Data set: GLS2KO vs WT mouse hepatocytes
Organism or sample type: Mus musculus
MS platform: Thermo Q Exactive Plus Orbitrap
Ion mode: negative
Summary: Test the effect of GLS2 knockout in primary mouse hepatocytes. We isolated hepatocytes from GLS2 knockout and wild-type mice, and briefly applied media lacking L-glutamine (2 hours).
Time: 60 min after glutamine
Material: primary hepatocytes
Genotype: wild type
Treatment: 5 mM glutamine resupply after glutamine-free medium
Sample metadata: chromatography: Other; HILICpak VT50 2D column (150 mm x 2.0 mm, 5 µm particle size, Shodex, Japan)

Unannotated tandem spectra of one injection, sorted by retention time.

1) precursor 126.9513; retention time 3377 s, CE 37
strong (>30%): 126.9052
weak (<5%): 127.0473

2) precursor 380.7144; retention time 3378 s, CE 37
strong (>30%): 126.9052
medium (5-30%): 380.7151

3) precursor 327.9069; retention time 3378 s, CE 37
strong (>30%): 126.9052

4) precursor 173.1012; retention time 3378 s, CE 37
strong (>30%): 50.6797 52.4073 67.9323 86.0333 91.2022 154.2128 154.9471

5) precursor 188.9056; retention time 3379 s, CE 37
strong (>30%): 56.1927 62.3123 72.4243 72.4278 72.6634 77.6209 85.5804 138.4077

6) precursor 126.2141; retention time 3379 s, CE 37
strong (>30%): 52.4863 53.6247 73.0813 85.6847 126.2159
medium (5-30%): 64.5262

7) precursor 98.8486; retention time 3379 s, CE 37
strong (>30%): 82.9543

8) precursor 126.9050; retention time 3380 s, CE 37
strong (>30%): 126.9052

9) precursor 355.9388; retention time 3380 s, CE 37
strong (>30%): 126.9048
medium (5-30%): 63.3286 68.6555 74.1072 124.1763 160.1719 313.5723

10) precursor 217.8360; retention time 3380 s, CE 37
strong (>30%): 126.9047 217.8360
medium (5-30%): 71.8663 71.8696
weak (<5%): 64.5108 193.1645

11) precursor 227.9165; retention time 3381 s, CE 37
strong (>30%): 100.9258 126.9053
medium (5-30%): 87.6753 98.1442 164.5388 173.5922 194.7027

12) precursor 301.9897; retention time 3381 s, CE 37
strong (>30%): 126.9052

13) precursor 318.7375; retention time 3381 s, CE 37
strong (>30%): 318.7384
medium (5-30%): 126.9054
weak (<5%): 176.9857 278.0374

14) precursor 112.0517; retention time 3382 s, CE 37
strong (>30%): 112.0513
medium (5-30%): 59.9800 62.3502 72.6088 72.6123

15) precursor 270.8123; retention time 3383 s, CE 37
strong (>30%): 126.9052

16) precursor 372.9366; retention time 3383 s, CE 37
strong (>30%): 126.9051
medium (5-30%): 70.8283

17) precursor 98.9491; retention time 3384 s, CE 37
strong (>30%): 98.9491
weak (<5%): 82.9542

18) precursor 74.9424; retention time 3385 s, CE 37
strong (>30%): 72.9932

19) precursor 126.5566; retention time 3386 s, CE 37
strong (>30%): 71.0210

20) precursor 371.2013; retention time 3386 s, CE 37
strong (>30%): 126.9052
weak (<5%): 292.8913

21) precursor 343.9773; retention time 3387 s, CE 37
strong (>30%): 98.9492
medium (5-30%): 72.6319

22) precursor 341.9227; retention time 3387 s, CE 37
strong (>30%): 126.9052

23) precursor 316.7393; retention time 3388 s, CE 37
strong (>30%): 316.7395
medium (5-30%): 126.9052
weak (<5%): 109.0826 148.8858

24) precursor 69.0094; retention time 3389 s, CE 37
strong (>30%): 69.0094

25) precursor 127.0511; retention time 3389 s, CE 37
strong (>30%): 126.9051
weak (<5%): 127.0493

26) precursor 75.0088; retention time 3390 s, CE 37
strong (>30%): 75.0089
medium (5-30%): 72.9932

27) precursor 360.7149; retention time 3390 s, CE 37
strong (>30%): 126.9052 360.7152
medium (5-30%): 199.9316
weak (<5%): 152.8479

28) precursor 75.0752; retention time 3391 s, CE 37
strong (>30%): 72.9932

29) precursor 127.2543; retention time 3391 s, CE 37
strong (>30%): 126.9052

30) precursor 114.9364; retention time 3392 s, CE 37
strong (>30%): 114.9365
weak (<5%): 55.0776 55.9506 71.0142 71.9445

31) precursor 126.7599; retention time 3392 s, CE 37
strong (>30%): 126.9052

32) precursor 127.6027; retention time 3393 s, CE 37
strong (>30%): 63.3912 72.1382 77.3387 104.5753 104.8465

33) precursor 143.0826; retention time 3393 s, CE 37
strong (>30%): 52.4364 63.6413 98.9585 107.4314

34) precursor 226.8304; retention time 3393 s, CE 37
strong (>30%): 99.9259 226.8306
medium (5-30%): 71.1210
weak (<5%): 193.8407

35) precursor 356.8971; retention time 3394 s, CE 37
strong (>30%): 126.9052

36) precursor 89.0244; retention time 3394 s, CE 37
strong (>30%): 74.8296 89.0244
medium (5-30%): 62.9721 80.0652 81.7635

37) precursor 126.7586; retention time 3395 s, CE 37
strong (>30%): 126.9051
weak (<5%): 127.0485

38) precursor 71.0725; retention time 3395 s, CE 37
strong (>30%): 63.5510

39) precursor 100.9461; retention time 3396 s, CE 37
strong (>30%): 100.9462
weak (<5%): 71.0235 84.9512

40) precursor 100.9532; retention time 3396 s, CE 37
strong (>30%): 84.9513

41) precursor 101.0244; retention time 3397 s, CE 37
strong (>30%): 84.9513

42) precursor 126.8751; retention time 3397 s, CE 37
strong (>30%): 126.9052

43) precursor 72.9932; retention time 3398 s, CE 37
strong (>30%): 72.9932
medium (5-30%): 66.2392 69.9854

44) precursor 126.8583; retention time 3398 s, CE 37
strong (>30%): 126.9052
weak (<5%): 127.0493

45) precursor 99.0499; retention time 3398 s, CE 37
strong (>30%): 82.9543

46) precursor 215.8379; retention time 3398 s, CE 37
strong (>30%): 126.9052 215.8379

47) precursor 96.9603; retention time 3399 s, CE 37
strong (>30%): 96.9602
weak (<5%): 50.7664 73.5232 79.9574 82.3940

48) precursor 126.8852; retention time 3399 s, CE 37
strong (>30%): 126.9050

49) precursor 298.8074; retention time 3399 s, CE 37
strong (>30%): 71.5012 126.9053 141.9940
medium (5-30%): 63.7151 63.8521 121.2151 147.7323 176.5473 187.7613

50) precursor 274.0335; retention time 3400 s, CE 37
strong (>30%): 98.9491
medium (5-30%): 190.2450 214.4285 229.3143

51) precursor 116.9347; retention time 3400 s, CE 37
strong (>30%): 73.0296 116.9350
medium (5-30%): 68.0393 99.0085 99.9260
